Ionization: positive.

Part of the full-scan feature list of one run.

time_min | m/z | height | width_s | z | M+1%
13.33 | 145.965 | 5.1e1 | 74 | - | -
13.35 | 141.004 | 4.2e1 | 24 | - | -
13.52 | 141.004 | 5.6e1 | 33 | - | -
13.60 | 243.902 | 4.4e1 | 20 | - | -
13.64 | 112.023 | 4.9e1 | 7 | - | -
13.67 | 658.557 | 3.4e1 | 12 | - | -
13.72 | 702.578 | 3.5e1 | 14 | - | -
13.76 | 111.026 | 1.2e2 | 14 | - | -
13.81 | 243.904 | 4.6e1 | 12 | - | -
13.81 | 139.998 | 3.7e1 | 32 | - | -
13.86 | 746.610 | 5.4e1 | 12 | - | -
13.91 | 702.580 | 6.8e1 | 11 | 1 | 36
13.93 | 111.025 | 1.4e2 | 4 | - | -
13.93 | 112.024 | 5.3e1 | 7 | - | -
13.99 | 145.965 | 3.7e1 | 105 | - | -
14.01 | 614.523 | 6.9e1 | 14 | - | -
14.03 | 658.551 | 6.2e1 | 27 | - | -
14.08 | 133.985 | 3.6e1 | 21 | - | -
14.10 | 445.153 | 6.5e1 | 9 | - | -
14.13 | 526.464 | 6.0e1 | 17 | 1 | 37
14.13 | 446.150 | 5.1e1 | 4 | - | -
14.13 | 494.202 | 5.0e1 | 5 | - | -
14.13 | 297.103 | 4.2e1 | 9 | - | -
14.13 | 141.001 | 4.0e1 | 10 | - | -
14.13 | 463.158 | 3.4e1 | 7 | - | -
14.15 | 243.900 | 4.7e1 | 45 | - | -
14.16 | 111.026 | 1.1e2 | 18 | - | -
14.16 | 112.024 | 5.7e1 | 12 | - | -
14.16 | 746.610 | 4.7e1 | 13 | 1 | 57
14.27 | 614.520 | 6.4e1 | 16 | 1 | 38
14.30 | 614.526 | 6.2e1 | 8 | 1 | 33
14.32 | 570.492 | 7.8e1 | 10 | - | -
14.42 | 482.434 | 4.0e1 | 11 | - | -
14.67 | 256.279 | 3.5e2 | 6 | 1 | 20
14.71 | 637.343 | 7.0e1 | 6 | - | -
14.74 | 427.405 | 4.6e1 | 23 | - | -
14.79 | 778.578 | 3.5e1 | 10 | - | -
14.90 | 243.903 | 5.0e1 | 21 | - | -
14.93 | 282.296 | 2.4e2 | 6 | - | -
15.01 | 141.003 | 3.7e1 | 12 | - | -
15.08 | 111.025 | 8.8e1 | 8 | - | -
15.08 | 282.301 | 5.5e1 | 11 | - | -
15.08 | 101.017 | 3.8e1 | 40 | - | -
15.13 | 184.998 | 3.6e1 | 54 | - | -
15.15 | 308.313 | 7.3e1 | 5 | - | -
15.17 | 115.973 | 1.4e2 | 35 | - | -
15.17 | 133.984 | 4.7e1 | 34 | - | -
15.18 | 101.514 | 4.0e1 | 40 | - | -
15.18 | 141.967 | 3.6e1 | 13 | - | -
15.22 | 113.973 | 3.5e1 | 26 | - | -
15.25 | 182.975 | 6.5e1 | 33 | 1 | 19
15.27 | 184.995 | 3.7e1 | 9 | - | -
15.29 | 117.969 | 5.6e1 | 28 | - | -
15.30 | 243.900 | 7.7e1 | 19 | - | -
15.34 | 100.019 | 6.2e1 | 38 | - | -
15.35 | 138.989 | 6.8e1 | 43 | - | -
15.35 | 245.897 | 3.7e1 | 31 | - | -
15.37 | 371.122 | 2.6e2 | 6 | 1 | 41
15.37 | 554.209 | 2.3e2 | 5 | - | -
15.37 | 568.225 | 1.5e2 | 6 | - | -
15.37 | 556.212 | 7.8e1 | 6 | - | -
15.39 | 519.170 | 6.2e1 | 5 | - | -
15.39 | 112.023 | 4.5e1 | 15 | - | -
15.39 | 559.169 | 4.4e1 | 6 | - | -
15.49 | 243.902 | 6.8e1 | 48 | - | -
15.51 | 111.026 | 9.5e1 | 8 | - | -
15.54 | 271.288 | 6.9e2 | 6 | 1 | 23
15.54 | 256.280 | 4.5e1 | 10 | - | -
15.56 | 138.986 | 3.5e1 | 12 | - | -
15.69 | 385.375 | 5.0e1 | 10 | - | -
15.75 | 338.363 | 3.0e2 | 11 | 1 | 28
15.75 | 384.370 | 2.0e2 | 11 | - | -
15.87 | 406.957 | 5.3e1 | 4 | - | -
16.02 | 284.313 | 3.0e2 | 5 | 1 | 22
16.09 | 228.210 | 4.7e1 | 10 | - | -
16.10 | 310.325 | 1.0e3 | 4 | - | -
16.10 | 311.334 | 3.3e2 | 5 | - | -
16.10 | 200.176 | 9.9e1 | 5 | - | -
16.24 | 336.345 | 8.2e1 | 5 | - | -
16.24 | 338.364 | 4.9e1 | 11 | - | -
16.32 | 628.234 | 1.9e2 | 5 | 1 | 54
16.32 | 631.241 | 4.3e1 | 5 | - | -
16.34 | 147.942 | 3.8e1 | 19 | - | -
16.38 | 101.077 | 1.9e2 | 114 | - | -
16.38 | 149.943 | 3.5e1 | 60 | - | -
16.75 | 391.309 | 8.1e1 | 4 | - | -
16.92 | 610.227 | 5.4e1 | 9 | - | -
16.92 | 611.228 | 3.7e1 | 6 | - | -
17.06 | 536.197 | 1.2e2 | 7 | 1 | 56
17.07 | 536.203 | 1.3e2 | 9 | - | -
17.09 | 338.363 | 8.3e1 | 6 | - | -
17.60 | 102.134 | 4.5e1 | 6 | - | -
17.62 | 102.098 | 6.5e1 | 13 | - | -
17.74 | 158.976 | 3.4e1 | 7 | - | -
17.82 | 494.846 | 8.5e1 | 7 | - | -
17.84 | 139.997 | 3.6e2 | 4 | - | -
17.84 | 111.026 | 2.6e2 | 4 | - | -
17.84 | 117.969 | 2.6e2 | 4 | - | -
17.84 | 143.002 | 2.1e2 | 5 | - | -
17.84 | 100.020 | 1.3e2 | 4 | - | -
17.84 | 247.888 | 4.7e1 | 4 | - | -
17.85 | 182.976 | 1.9e2 | 4 | - | -
17.85 | 154.979 | 1.7e2 | 10 | - | -
17.85 | 270.903 | 9.1e1 | 11 | - | -
17.85 | 179.004 | 7.1e1 | 6 | - | -
17.85 | 144.993 | 7.0e1 | 8 | - | -
17.85 | 224.002 | 6.1e1 | 5 | - | -
17.85 | 110.986 | 5.4e1 | 5 | - | -
17.85 | 103.966 | 4.7e1 | 13 | - | -
17.85 | 153.972 | 4.6e1 | 4 | - | -
17.87 | 140.963 | 1.9e2 | 13 | - | -
17.87 | 126.977 | 4.5e1 | 13 | - | -
17.91 | 111.979 | 6.2e1 | 12 | - | -
17.92 | 241.904 | 4.4e1 | 7 | - | -
17.94 | 145.942 | 1.4e2 | 20 | - | -
17.94 | 304.905 | 8.3e1 | 10 | - | -
17.94 | 159.977 | 7.8e1 | 17 | - | -
17.94 | 139.976 | 5.7e1 | 8 | - | -
17.94 | 185.997 | 3.7e1 | 6 | - | -
17.96 | 141.967 | 5.3e2 | 20 | - | -
17.96 | 112.966 | 1.4e2 | 15 | - | -
17.96 | 258.900 | 1.3e2 | 5 | - | -
17.96 | 246.879 | 1.0e2 | 13 | - | -
17.96 | 156.980 | 5.5e1 | 16 | - | -
17.96 | 136.470 | 3.7e1 | 13 | - | -
17.97 | 158.970 | 5.1e2 | 23 | - | -
17.97 | 113.969 | 4.7e2 | 16 | - | -
17.97 | 303.902 | 1.6e2 | 14 | - | -
17.97 | 128.961 | 1.2e2 | 21 | - | -
17.97 | 114.977 | 1.1e2 | 19 | - | -
17.97 | 408.809 | 1.0e2 | 9 | - | -
17.97 | 275.906 | 6.2e1 | 11 | - | -
17.97 | 363.813 | 4.9e1 | 9 | - | -
17.97 | 149.964 | 4.4e1 | 9 | - | -
17.97 | 155.013 | 4.2e1 | 16 | - | -
17.99 | 494.841 | 3.8e1 | 5 | - | -
17.99 | 525.729 | 3.5e1 | 10 | - | -
18.01 | 480.726 | 4.1e1 | 8 | - | -
18.02 | 117.944 | 9.0e1 | 17 | - | -
18.02 | 410.810 | 5.1e1 | 14 | - | -
18.02 | 253.873 | 4.2e1 | 9 | - | -
18.04 | 130.976 | 1.3e2 | 21 | - | -
18.04 | 259.879 | 6.9e1 | 4 | - | -
18.04 | 256.877 | 4.6e1 | 12 | - | -
18.04 | 416.823 | 3.5e1 | 8 | - | -
18.06 | 301.879 | 8.2e1 | 7 | - | -
18.06 | 139.972 | 3.8e1 | 9 | - | -
18.08 | 302.876 | 7.4e1 | 19 | - | -
18.08 | 298.873 | 7.1e1 | 8 | - | -
18.08 | 300.878 | 5.7e1 | 19 | - | -
18.08 | 445.799 | 4.4e1 | 6 | - | -
18.09 | 257.868 | 5.4e1 | 15 | - | -
18.09 | 443.793 | 4.4e1 | 8 | - | -
18.13 | 261.869 | 3.7e1 | 6 | - | -
18.28 | 130.975 | 7.2e1 | 13 | - | -
18.69 | 186.974 | 9.1e1 | 14 | - | -
18.99 | 145.939 | 3.5e1 | 9 | - | -
19.04 | 114.969 | 4.0e1 | 47 | - | -
19.15 | 145.963 | 1.1e2 | 24 | - | -
19.23 | 145.938 | 3.9e1 | 7 | - | -
